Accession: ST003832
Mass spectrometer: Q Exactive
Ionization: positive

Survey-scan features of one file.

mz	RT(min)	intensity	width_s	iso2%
168.077	6.92	4.7e4	26	-
271.127	6.92	4.0e4	11	-
224.039	6.92	4.0e4	17	-
534.187	6.95	9.7e4	17	-
103.039	6.95	9.0e4	20	-
175.043	6.95	8.0e4	20	-
132.095	6.95	7.4e4	21	-
283.053	6.95	6.0e4	47	-
196.022	6.95	4.7e4	26	-
367.093	6.97	1.4e5	51	-
413.141	6.97	7.0e4	17	-
184.145	6.97	6.7e4	14	-
289.122	6.97	6.3e4	29	-
159.113	6.97	4.0e4	20	-
404.118	7.00	1.5e5	14	-
250.051	7.00	6.4e4	53	-
279.093	7.00	4.0e4	30	-
117.068	7.02	2.0e5	8	-
199.001	7.02	1.3e5	35	-
525.161	7.02	8.1e4	19	-
157.134	7.02	6.7e4	20	-
129.139	7.02	5.7e4	32	-
142.123	7.02	4.9e4	44	-
136.022	7.02	4.7e4	20	-
242.076	7.02	4.2e4	9	-
309.040	7.02	4.1e4	36	-
116.066	7.05	4.3e5	11	-
527.200	7.05	2.9e5	30	-
116.037	7.05	2.2e5	8	-
289.102	7.05	2.0e5	27	-
161.165	7.05	1.8e5	29	-
116.064	7.05	1.4e5	15	-
162.009	7.05	1.2e5	38	-
120.063	7.05	7.5e4	32	-
601.334	7.05	4.2e4	9	-
251.046	7.05	4.0e4	13	-
288.119	7.07	4.9e5	30	-
327.158	7.07	3.6e5	19	-
270.148	7.07	3.0e5	48	-
226.122	7.07	2.9e5	26	-
146.165	7.07	2.0e5	32	-
176.139	7.07	1.6e5	51	-
209.003	7.07	1.2e5	18	-
294.132	7.07	8.9e4	32	-
500.066	7.07	8.0e4	19	-
526.204	7.07	7.9e4	20	-
507.150	7.07	7.8e4	16	-
174.998	7.07	6.9e4	24	-
509.150	7.07	5.7e4	15	-
164.007	7.07	5.3e4	24	-
170.081	7.07	5.2e4	21	-
548.140	7.07	4.0e4	9	-
121.081	7.10	5.0e5	11	-
181.028	7.10	3.1e5	27	-
220.094	7.10	2.5e5	15	-
509.189	7.10	2.0e5	17	-
173.201	7.10	2.0e5	78	-
331.063	7.10	1.8e5	15	-
335.157	7.10	1.1e5	13	-
140.002	7.10	1.0e5	32	-
158.092	7.10	9.9e4	16	-
389.166	7.10	7.3e4	15	-
255.008	7.10	6.8e4	26	-
333.172	7.10	6.7e4	16	-
206.115	7.10	6.5e4	13	-
179.035	7.10	6.0e4	15	-
239.087	7.10	5.3e4	7	-
253.129	7.10	5.1e4	18	-
331.002	7.10	4.9e4	53	-
295.116	7.10	4.9e4	11	-
508.193	7.10	4.3e4	11	-
125.107	7.10	4.2e4	12	-
501.063	7.12	4.3e5	16	-
495.174	7.12	2.1e5	33	-
517.037	7.12	1.7e5	15	-
116.063	7.12	1.2e5	12	-
222.055	7.12	1.2e5	27	-
483.052	7.12	7.6e4	9	-
228.086	7.12	7.3e4	15	-
177.160	7.12	6.8e4	31	-
160.034	7.12	5.1e4	6	-
641.220	7.12	4.7e4	7	-
572.208	7.12	4.3e4	10	-
206.077	7.15	2.4e5	27	-
201.039	7.15	2.2e5	19	-
555.194	7.15	1.4e5	10	-
124.024	7.15	1.1e5	33	-
600.159	7.15	1.0e5	12	-
477.044	7.15	9.2e4	16	-
609.194	7.15	7.8e4	13	-
382.148	7.15	6.3e4	16	-
430.158	7.15	5.7e4	10	-
231.134	7.15	5.4e4	10	-
610.117	7.15	5.1e4	9	-
312.120	7.15	4.6e4	9	-
306.129	7.15	4.3e4	20	-
594.145	7.17	4.4e5	10	-
494.131	7.17	4.0e5	12	-
117.068	7.17	3.2e5	15	-
573.205	7.17	3.0e5	12	-
478.083	7.17	2.8e5	21	-
424.144	7.17	2.8e5	13	-
376.134	7.17	2.6e5	18	-
283.132	7.17	2.4e5	22	-
536.142	7.17	2.2e5	10	-
693.239	7.17	1.9e5	9	-
157.097	7.17	1.7e5	22	-
495.055	7.17	1.5e5	18	-
460.073	7.17	1.3e5	22	-
593.148	7.17	1.2e5	10	-
669.215	7.17	9.7e4	9	-
532.171	7.17	8.3e4	15	-
372.070	7.17	8.2e4	12	-
219.019	7.17	7.0e4	22	-
493.134	7.17	6.8e4	12	-
159.186	7.17	6.2e4	38	-
200.997	7.17	5.9e4	33	-
160.133	7.17	5.7e4	57	-
310.113	7.17	4.7e4	7	-
481.114	7.17	4.5e4	12	-
464.155	7.17	4.3e4	6	-
574.178	7.17	4.2e4	13	-
511.158	7.20	4.0e5	12	-
395.097	7.20	4.0e5	19	-
526.158	7.20	4.0e5	18	-
168.069	7.20	3.3e5	115	-
560.165	7.20	2.7e5	9	-
553.153	7.20	2.5e5	10	-
508.147	7.20	2.5e5	19	-
130.050	7.20	2.4e5	13	-
465.152	7.20	2.3e5	9	-
571.182	7.20	2.2e5	7	-
437.108	7.20	2.1e5	12	-
515.152	7.20	1.6e5	16	-
578.176	7.20	1.6e5	9	-
497.143	7.20	1.6e5	10	-
190.084	7.20	1.5e5	12	-
350.088	7.20	1.5e5	10	-
493.148	7.20	1.4e5	12	-
304.150	7.20	1.4e5	9	-
406.078	7.20	1.2e5	13	-
691.220	7.20	1.2e5	9	-
426.104	7.20	1.2e5	13	-
686.227	7.20	1.1e5	9	-
570.183	7.20	1.1e5	7	-
500.144	7.20	1.1e5	9	-
245.076	7.20	1.1e5	15	-
539.154	7.20	1.1e5	7	-
172.060	7.20	1.0e5	9	-
473.142	7.20	1.0e5	9	-
243.110	7.20	1.0e5	12	-
542.154	7.20	9.5e4	12	-
491.152	7.20	8.9e4	12	-
524.142	7.20	8.5e4	9	-
477.102	7.20	8.5e4	9	-
400.125	7.20	7.6e4	7	-
484.146	7.20	7.3e4	12	-
373.171	7.20	7.2e4	7	-
238.128	7.20	7.1e4	10	-
514.159	7.20	7.1e4	38	-
354.202	7.20	6.7e4	15	-
342.103	7.20	6.6e4	15	-
559.168	7.20	6.2e4	6	-
420.094	7.20	5.8e4	15	-
353.118	7.20	5.7e4	12	-
361.124	7.20	5.1e4	29	-
101.107	7.20	4.6e4	21	-
111.092	7.20	4.6e4	13	-
291.070	7.20	4.3e4	15	-
535.146	7.20	4.0e4	6	-
139.050	7.22	3.6e5	10	-
558.146	7.22	2.7e5	15	-
261.144	7.22	2.5e5	15	-
187.108	7.22	2.2e5	12	-
576.157	7.22	2.0e5	13	-
478.100	7.22	1.5e5	10	-
189.039	7.22	1.4e5	19	-
440.139	7.22	1.2e5	10	-
455.131	7.22	9.2e4	9	-
517.172	7.22	8.0e4	9	-
258.108	7.22	7.8e4	13	-
319.095	7.22	7.5e4	13	-
301.102	7.22	6.3e4	10	-
214.082	7.22	5.4e4	10	-
244.093	7.22	5.2e4	16	-
492.151	7.22	5.1e4	9	-
230.113	7.22	4.6e4	28	-
468.137	7.25	4.1e5	12	-
413.120	7.25	3.0e5	18	-
378.083	7.25	2.8e5	22	-
116.103	7.25	2.7e5	18	-
422.109	7.25	1.4e5	12	-
332.078	7.25	1.3e5	12	-
116.077	7.25	1.3e5	16	-
127.050	7.25	1.2e5	13	-
395.110	7.25	1.1e5	12	-
360.072	7.25	1.1e5	16	-
510.162	7.25	1.0e5	10	-
405.082	7.25	9.4e4	12	-
598.140	7.25	8.7e4	7	-
512.142	7.25	8.2e4	13	-
460.087	7.25	8.2e4	18	-
307.077	7.25	8.1e4	16	-
522.126	7.25	7.8e4	12	-
158.027	7.25	7.1e4	10	-
370.114	7.25	7.1e4	16	-
502.159	7.25	6.9e4	27	-
412.124	7.25	6.8e4	28	-
495.115	7.25	6.7e4	13	-
122.120	7.25	6.1e4	15	-
152.047	7.25	5.9e4	39	-
228.232	7.25	5.9e4	138	-
95.060	7.25	4.6e4	13	-
434.129	7.25	4.4e4	9	-
245.124	7.25	4.2e4	27	-
368.098	7.25	4.0e4	9	-
392.118	7.27	3.6e5	13	-
190.107	7.27	3.4e5	37	-
290.111	7.27	1.9e5	13	-
270.073	7.27	1.8e5	9	-
414.104	7.27	1.7e5	30	-
540.137	7.27	1.5e5	15	-
171.029	7.27	1.1e5	15	-
122.089	7.27	1.0e5	19	-
146.027	7.27	8.9e4	10	-
116.057	7.27	7.3e4	18	-
478.155	7.27	7.3e4	7	-
310.176	7.27	7.1e4	13	-
470.153	7.27	7.1e4	9	-
243.061	7.27	6.7e4	22	-
282.083	7.27	6.6e4	9	-
229.082	7.27	5.5e4	21	-
214.071	7.27	4.9e4	13	-
158.081	7.27	4.9e4	21	-
466.119	7.30	3.8e5	12	-
418.076	7.30	3.6e5	27	-
369.042	7.30	2.3e5	12	-
315.034	7.30	1.9e5	12	-
306.081	7.30	1.4e5	12	-
217.118	7.30	1.3e5	28	-
176.038	7.30	1.2e5	13	-
205.064	7.30	7.5e4	16	-
526.121	7.30	6.7e4	31	-
236.057	7.30	5.9e4	22	-
537.166	7.30	4.4e4	72	-
310.076	7.30	4.3e4	10	-
155.010	7.32	1.8e5	12	-
189.123	7.32	1.4e5	13	-
417.079	7.32	1.1e5	25	-
176.055	7.32	1.1e5	13	-
272.076	7.32	9.0e4	24	-
450.124	7.32	7.7e4	10	-
462.159	7.32	7.6e4	18	-
385.016	7.32	6.7e4	10	-
158.068	7.32	5.3e4	13	-
248.076	7.32	5.2e4	13	-
150.058	7.35	3.7e5	24	-
538.162	7.35	3.2e5	12	-
528.135	7.35	2.5e5	12	-
176.092	7.35	2.1e5	19	-
544.132	7.35	1.3e5	30	-
380.144	7.35	8.1e4	30	-
218.047	7.35	7.6e4	24	-
440.058	7.35	7.4e4	24	-
294.105	7.35	6.7e4	10	-
256.092	7.35	6.3e4	16	-
413.108	7.35	6.0e4	24	-
184.060	7.35	5.3e4	36	-
170.045	7.35	4.4e4	24	-
620.161	7.37	1.2e5	18	-
356.121	7.37	1.0e5	10	-
615.175	7.37	5.8e4	12	-
216.134	7.37	5.6e4	13	-
412.108	7.37	5.6e4	25	-
119.049	7.40	2.6e5	15	-
133.032	7.40	1.9e5	22	-
150.076	7.40	1.6e5	21	-
606.147	7.40	1.5e5	13	-
630.189	7.40	1.3e5	15	-
192.099	7.40	1.3e5	15	-
587.196	7.40	1.2e5	15	-
366.149	7.40	1.0e5	9	-
577.167	7.40	9.9e4	12	-
182.073	7.40	8.7e4	10	-
419.079	7.40	7.0e4	24	-
147.055	7.40	5.7e4	57	-
470.130	7.40	5.5e4	27	-
324.092	7.40	5.4e4	30	-
570.168	7.40	4.9e4	9	-
147.044	7.42	3.0e5	15	-
173.081	7.42	2.8e5	15	-
144.096	7.42	2.0e5	13	-
229.154	7.42	1.9e5	15	-
122.081	7.42	1.7e5	12	-
648.200	7.42	1.6e5	12	-
446.058	7.42	1.4e5	44	-
469.036	7.42	1.3e5	45	-
347.097	7.42	1.1e5	27	-
463.029	7.42	8.9e4	33	-
233.135	7.42	8.8e4	16	-
129.092	7.42	8.1e4	12	-
638.175	7.42	7.8e4	10	-
190.102	7.42	6.5e4	9	-
118.065	7.42	5.9e4	12	-
598.163	7.42	5.7e4	9	-
588.137	7.42	5.3e4	6	-
91.054	7.42	4.4e4	15	-
400.065	7.42	4.3e4	18	-
123.044	7.45	4.6e5	13	-
379.142	7.45	3.6e5	33	-
156.075	7.45	3.1e5	13	-
616.173	7.45	2.0e5	13	-
142.096	7.45	9.4e4	12	-
273.038	7.45	6.3e4	36	-
423.092	7.47	1.8e5	48	-
499.067	7.47	6.6e4	29	-
450.170	7.47	5.3e4	7	-
183.078	7.47	5.2e4	9	-
155.107	7.47	4.5e4	16	-
389.031	7.47	4.1e4	26	-
384.153	7.50	4.4e5	31	-
171.077	7.50	3.3e5	13	-
453.173	7.50	1.1e5	12	-
192.116	7.50	8.1e4	12	-
237.169	7.50	6.3e4	128	-
203.122	7.50	5.8e4	30	-
230.066	7.50	5.3e4	19	-
183.029	7.50	4.8e4	22	-
149.045	7.50	4.5e4	13	-
399.146	7.52	5.0e5	19	-
389.118	7.52	3.2e5	24	-
366.139	7.52	1.7e5	24	-
197.045	7.52	1.0e5	25	-
289.072	7.52	8.8e4	25	-
429.044	7.52	8.7e4	39	-
153.066	7.52	8.6e4	22	-
301.031	7.52	8.6e4	23	-
517.097	7.52	6.6e4	22	-
235.038	7.52	6.0e4	12	-
193.143	7.52	5.7e4	39	-
130.086	7.52	5.2e4	36	-
175.090	7.52	5.2e4	57	-
731.105	7.52	4.9e4	15	-
163.075	7.52	4.8e4	39	-
201.051	7.52	4.7e4	9	-
450.139	7.52	4.6e4	13	-
326.084	7.52	4.6e4	20	-
141.018	7.52	4.2e4	16	-
115.039	7.55	3.3e5	22	-
138.076	7.55	2.0e5	36	-
786.163	7.55	1.5e5	15	-
451.136	7.55	1.4e5	21	-
367.049	7.55	1.4e5	16	-
227.055	7.55	1.2e5	27	-
263.090	7.55	6.5e4	13	-
275.074	7.57	1.0e5	20	-
322.076	7.57	9.6e4	27	-
75.055	7.57	7.2e4	97	-
85.028	7.57	3.9e4	21	-
308.133	7.60	2.9e5	30	-
148.097	7.60	1.6e5	13	-
380.155	7.60	9.8e4	16	-
463.086	7.60	8.5e4	49	-
308.116	7.60	5.8e4	36	-
237.196	7.60	5.0e4	61	-
263.064	7.60	4.9e4	16	-
159.186	7.60	4.6e4	29	-
555.112	7.60	4.5e4	7	-
386.168	7.62	1.4e5	21	-
319.063	7.62	9.3e4	46	-
222.116	7.62	7.1e4	30	-
492.096	7.62	6.8e4	21	-
500.082	7.62	5.2e4	14	-
304.150	7.62	4.3e4	9	-
170.081	7.65	1.1e5	15	-
188.092	7.65	1.1e5	18	-
117.067	7.65	7.2e4	7	-
440.119	7.65	6.8e4	26	-
208.093	7.65	6.1e4	14	-
392.059	7.65	5.6e4	26	-
164.143	7.65	5.4e4	52	-
582.146	7.65	4.5e4	21	-
217.082	7.67	4.8e5	20	-
351.103	7.67	1.8e5	14	-
177.062	7.67	1.4e5	11	-
216.087	7.67	1.1e5	29	-
160.097	7.67	9.9e4	23	-
119.034	7.67	9.9e4	24	-
235.129	7.67	9.2e4	15	-
280.136	7.67	7.0e4	26	-
163.133	7.67	6.0e4	129	-
142.086	7.67	5.9e4	63	-
514.078	7.67	4.9e4	18	-
160.061	7.67	4.7e4	33	-
215.066	7.67	4.3e4	24	-
253.103	7.70	3.3e5	27	-
204.098	7.70	1.9e5	12	-
311.108	7.70	1.6e5	27	-
329.122	7.70	8.8e4	15	-
207.124	7.70	6.1e4	63	-
